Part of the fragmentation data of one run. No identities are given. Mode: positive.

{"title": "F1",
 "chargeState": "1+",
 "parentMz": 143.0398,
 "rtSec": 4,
 "Mz": [120.024, 102.970, 102.013, 97.008, 84.960, 78.997],
 "relInt": [999, 89, 73, 229, 461, 54]}

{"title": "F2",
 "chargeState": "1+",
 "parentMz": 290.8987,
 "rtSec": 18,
 "Mz": [285.894, 268.891, 267.883, 256.941, 224.862],
 "relInt": [382, 132, 999, 209, 41]}

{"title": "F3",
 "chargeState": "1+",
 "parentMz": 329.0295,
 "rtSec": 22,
 "Mz": [329.029, 283.180, 276.741, 268.145, 253.012, 241.014, 223.003, 214.998, 205.013, 190.079, 189.007, 187.003, 146.996, 128.986, 123.830, 110.976, 98.976, 84.960, 56.084],
 "relInt": [87, 632, 75, 81, 115, 331, 126, 306, 163, 66, 66, 999, 69, 368, 61, 130, 100, 154, 48]}

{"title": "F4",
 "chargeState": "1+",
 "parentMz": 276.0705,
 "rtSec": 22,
 "Mz": [276.072, 252.919, 234.909, 175.847, 89.916],
 "relInt": [999, 420, 200, 58, 41]}

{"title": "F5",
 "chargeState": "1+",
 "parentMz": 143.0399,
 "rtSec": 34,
 "Mz": [120.024, 102.970, 102.013, 97.008, 84.960, 78.997],
 "relInt": [999, 76, 80, 224, 372, 53]}

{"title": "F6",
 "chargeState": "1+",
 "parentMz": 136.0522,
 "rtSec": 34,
 "Mz": [136.052, 117.960, 91.054, 76.933, 72.937, 65.915, 65.075, 56.965],
 "relInt": [999, 349, 379, 781, 227, 164, 190, 176]}

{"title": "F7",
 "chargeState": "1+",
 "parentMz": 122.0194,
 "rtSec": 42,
 "Mz": [122.019, 120.024, 116.966, 104.009, 102.970, 100.024, 99.003, 97.008, 93.070, 88.023, 84.960, 82.014, 79.055, 79.018, 78.997, 60.987, 56.965],
 "relInt": [999, 16, 12, 18, 15, 31, 45, 223, 11, 33, 112, 10, 10, 17, 56, 15, 9]}

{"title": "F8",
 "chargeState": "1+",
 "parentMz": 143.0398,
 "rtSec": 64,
 "Mz": [120.024, 102.970, 102.013, 97.008, 84.960, 78.997],
 "relInt": [999, 76, 88, 242, 475, 58]}

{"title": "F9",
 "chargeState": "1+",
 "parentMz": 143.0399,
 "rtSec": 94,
 "Mz": [120.024, 102.970, 102.013, 97.008, 84.960, 78.997],
 "relInt": [999, 70, 80, 245, 390, 58]}

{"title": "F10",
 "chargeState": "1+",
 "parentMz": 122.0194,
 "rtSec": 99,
 "Mz": [122.019, 120.023, 104.009, 102.970, 100.024, 99.003, 97.008, 84.960, 79.018, 78.997, 60.987],
 "relInt": [999, 14, 33, 39, 29, 51, 228, 144, 10, 44, 29]}

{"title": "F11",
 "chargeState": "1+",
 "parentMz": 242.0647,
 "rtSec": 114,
 "Mz": [242.065, 199.016, 181.047, 174.798, 141.107],
 "relInt": [999, 53, 115, 51, 60]}

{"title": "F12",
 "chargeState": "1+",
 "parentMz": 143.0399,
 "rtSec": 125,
 "Mz": [120.024, 102.970, 102.013, 97.008, 84.960, 78.997],
 "relInt": [999, 52, 88, 259, 253, 62]}

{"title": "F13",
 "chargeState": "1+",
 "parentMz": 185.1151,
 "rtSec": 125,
 "Mz": [185.115, 162.007, 143.997, 125.986, 102.970, 84.960],
 "relInt": [353, 40, 185, 94, 169, 999]}

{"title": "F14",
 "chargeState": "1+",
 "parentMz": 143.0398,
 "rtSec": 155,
 "Mz": [120.024, 102.013, 97.008, 84.960, 79.018, 78.997],
 "relInt": [999, 75, 249, 190, 44, 48]}

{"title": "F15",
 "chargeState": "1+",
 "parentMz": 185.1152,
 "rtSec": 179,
 "Mz": [185.115, 162.008, 143.997, 125.987, 102.970, 84.960],
 "relInt": [457, 100, 110, 76, 183, 999]}

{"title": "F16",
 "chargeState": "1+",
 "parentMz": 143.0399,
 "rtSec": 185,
 "Mz": [120.024, 102.013, 97.008, 84.960, 79.018, 78.997, 60.958],
 "relInt": [999, 73, 249, 153, 43, 63, 52]}

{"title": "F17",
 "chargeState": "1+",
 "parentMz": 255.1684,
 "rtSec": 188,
 "Mz": [250.940, 232.928, 195.136, 84.960, 78.003, 59.998],
 "relInt": [111, 341, 999, 79, 56, 59]}

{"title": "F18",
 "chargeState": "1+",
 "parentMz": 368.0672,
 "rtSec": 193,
 "Mz": [346.054, 345.051, 335.066, 328.046, 327.040, 317.056, 299.047, 276.065, 258.056, 102.970, 84.960],
 "relInt": [65, 999, 219, 55, 588, 261, 57, 175, 118, 79, 593]}

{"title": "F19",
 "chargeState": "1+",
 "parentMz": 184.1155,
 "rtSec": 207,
 "Mz": [184.113, 162.008, 161.100, 143.997, 137.971, 125.986, 120.965, 119.995, 118.967, 102.970, 101.984, 101.950, 95.016, 93.037, 84.960, 81.070, 79.021, 77.006, 61.011, 60.958],
 "relInt": [58, 58, 240, 135, 44, 43, 54, 46, 78, 127, 165, 46, 307, 142, 999, 208, 128, 129, 58, 468]}

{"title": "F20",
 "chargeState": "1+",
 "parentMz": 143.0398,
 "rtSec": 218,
 "Mz": [120.024, 102.013, 97.008, 88.023, 84.960, 79.018, 78.997, 60.958],
 "relInt": [999, 82, 261, 52, 132, 90, 55, 63]}

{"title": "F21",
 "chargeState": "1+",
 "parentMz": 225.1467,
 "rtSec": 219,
 "Mz": [225.146, 162.008, 160.988, 143.997, 119.960, 101.950, 84.960, 68.891],
 "relInt": [999, 131, 150, 115, 113, 368, 159, 67]}

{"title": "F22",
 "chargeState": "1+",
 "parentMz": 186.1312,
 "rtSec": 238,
 "Mz": [163.115, 163.003, 145.105, 102.971, 93.037, 88.022, 84.960, 83.086, 79.021, 74.097, 61.011],
 "relInt": [999, 209, 125, 146, 510, 222, 672, 116, 666, 106, 437]}

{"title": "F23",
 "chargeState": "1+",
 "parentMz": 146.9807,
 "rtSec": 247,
 "Mz": [130.029, 124.015, 123.965, 123.023, 122.020, 105.954, 97.008, 64.955, 64.928],
 "relInt": [40, 857, 999, 161, 300, 53, 68, 55, 157]}

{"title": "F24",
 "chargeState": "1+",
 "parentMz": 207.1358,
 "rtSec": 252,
 "Mz": [143.997, 125.986, 120.981, 102.970, 84.960],
 "relInt": [261, 166, 48, 141, 999]}

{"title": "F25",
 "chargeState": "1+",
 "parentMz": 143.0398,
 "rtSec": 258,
 "Mz": [120.024, 102.013, 97.008, 88.023, 84.960, 79.018, 78.997, 70.013, 60.958],
 "relInt": [999, 106, 249, 186, 120, 450, 71, 72, 99]}

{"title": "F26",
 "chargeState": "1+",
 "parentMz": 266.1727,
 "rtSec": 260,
 "Mz": [266.173, 261.074, 235.179, 219.251, 126.068],
 "relInt": [999, 52, 56, 54, 58]}

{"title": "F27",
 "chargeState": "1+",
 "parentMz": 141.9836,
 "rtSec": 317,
 "Mz": [120.024, 118.968, 113.964, 102.013, 97.008, 88.023, 79.018, 78.997, 75.100, 72.937, 70.013, 60.958, 59.931, 56.965],
 "relInt": [999, 610, 67, 61, 191, 268, 659, 66, 67, 84, 157, 243, 117, 60]}

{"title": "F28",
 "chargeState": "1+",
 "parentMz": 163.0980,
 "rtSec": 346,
 "Mz": [163.098, 141.051, 140.973, 140.030, 139.982, 131.974, 118.035, 113.964, 105.034, 100.024, 82.014],
 "relInt": [544, 41, 142, 310, 40, 56, 278, 187, 44, 999, 158]}

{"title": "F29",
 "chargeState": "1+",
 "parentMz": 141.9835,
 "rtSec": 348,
 "Mz": [120.024, 118.968, 97.008, 88.023, 79.018, 72.938, 70.013, 60.958, 59.931, 58.961, 56.965],
 "relInt": [416, 323, 98, 431, 999, 52, 156, 132, 77, 43, 114]}

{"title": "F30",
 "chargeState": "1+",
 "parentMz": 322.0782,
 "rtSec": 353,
 "Mz": [300.062, 299.062, 283.031, 281.052],
 "relInt": [141, 999, 162, 121]}

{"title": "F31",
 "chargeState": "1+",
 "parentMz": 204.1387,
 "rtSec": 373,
 "Mz": [204.139, 154.991, 131.974, 113.964, 72.938],
 "relInt": [538, 91, 390, 999, 94]}

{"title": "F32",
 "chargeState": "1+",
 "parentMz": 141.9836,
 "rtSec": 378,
 "Mz": [120.024, 118.968, 97.008, 88.023, 79.018, 70.013, 60.958, 59.931, 56.965],
 "relInt": [206, 328, 47, 441, 999, 153, 107, 64, 86]}

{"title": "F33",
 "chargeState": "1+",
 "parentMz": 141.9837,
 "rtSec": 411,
 "Mz": [120.024, 118.968, 88.023, 79.018, 70.013, 60.958, 56.965],
 "relInt": [47, 189, 430, 999, 208, 45, 83]}

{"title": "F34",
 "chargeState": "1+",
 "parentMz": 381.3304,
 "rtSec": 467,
 "Mz": [381.331, 363.322, 289.935, 145.043, 129.049, 88.917, 61.962],
 "relInt": [999, 94, 54, 185, 120, 54, 45]}

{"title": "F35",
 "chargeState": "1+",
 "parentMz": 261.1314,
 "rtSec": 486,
 "Mz": [261.132, 219.173, 58.066],
 "relInt": [999, 72, 66]}

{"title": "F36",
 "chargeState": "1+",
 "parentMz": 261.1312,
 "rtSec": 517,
 "Mz": [261.131, 124.088, 58.066],
 "relInt": [999, 51, 36]}

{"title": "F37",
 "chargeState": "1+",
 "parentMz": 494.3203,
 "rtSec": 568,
 "Mz": [421.229, 384.708, 365.168, 309.104, 253.042, 91.054, 57.070],
 "relInt": [272, 42, 999, 560, 543, 48, 238]}

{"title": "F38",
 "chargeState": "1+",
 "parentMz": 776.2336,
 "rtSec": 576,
 "Mz": [429.088, 371.103, 359.029, 356.072, 355.071, 300.061, 299.062, 297.083, 285.009, 281.051, 239.096, 225.044, 223.063, 167.055, 149.045, 114.074, 91.057, 73.047],
 "relInt": [160, 322, 602, 112, 991, 60, 952, 116, 536, 111, 46, 302, 308, 319, 63, 42, 999, 429]}

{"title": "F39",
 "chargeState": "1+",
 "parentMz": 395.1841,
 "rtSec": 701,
 "Mz": [289.229, 259.082, 216.077, 192.086, 191.082, 137.107, 136.098, 125.046, 97.917, 83.914],
 "relInt": [60, 210, 999, 57, 824, 345, 65, 53, 51, 49]}

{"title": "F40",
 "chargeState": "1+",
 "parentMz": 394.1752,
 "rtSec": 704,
 "Mz": [259.083, 216.077, 191.082, 163.083, 162.079, 147.055, 137.108, 136.100],
 "relInt": [150, 708, 474, 74, 999, 87, 129, 268]}

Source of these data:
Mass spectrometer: Q Exactive
Run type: standard
Method: C18 reversed-phase UHPLC, Q Exactive, LC-MS/MS
Material: Sigma chemical standard mixture
Project: ONR - Primary - Standards
Repository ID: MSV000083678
